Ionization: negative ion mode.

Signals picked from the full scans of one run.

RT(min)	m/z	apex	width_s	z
4.14	654.117	1.4e1	3	-
4.14	647.662	1.2e1	3	-
4.14	1442.252	1.2e1	5	-
4.15	223.063	4.1e1	4	-
4.15	546.624	3.6e1	3	-
4.15	576.647	3.3e1	3	-
4.15	1299.350	2.6e1	4	-
4.15	573.586	2.6e1	4	-
4.15	433.203	2.5e1	6	-
4.15	183.015	1.6e1	11	-
4.15	682.629	1.5e1	3	-
4.16	576.133	4.3e1	4	-
4.16	1373.354	3.6e1	4	-
4.16	1357.316	3.5e1	4	-
4.16	683.620	2.9e1	2	-
4.16	697.608	1.7e1	4	-
4.16	205.047	1.7e1	6	-
4.17	1358.336	2.3e1	4	-
4.17	672.655	1.0e1	5	-
4.18	353.111	3.3e1	3	-
4.18	1339.313	1.9e1	4	-
4.18	1389.333	1.7e1	3	-
4.19	1372.347	4.4e1	4	-
4.19	477.065	3.1e1	3	-
4.19	194.021	4.0e1	3	-
4.19	323.040	3.6e1	5	-
4.19	164.011	2.6e1	4	-
4.19	100.932	1.1e1	5	-
4.20	422.967	4.8e1	4	-
4.20	165.054	4.5e1	3	-
4.20	736.029	4.0e1	3	-
4.20	467.970	3.6e1	4	-
4.20	441.986	3.1e1	3	-
4.20	440.014	1.5e1	4	-
4.21	241.033	2.4e1	4	-
4.21	165.017	2.0e1	4	-
4.22	438.181	4.6e1	3	-
4.22	663.658	2.3e1	4	-
4.22	739.212	2.3e1	3	-
4.22	102.949	1.7e1	5	-
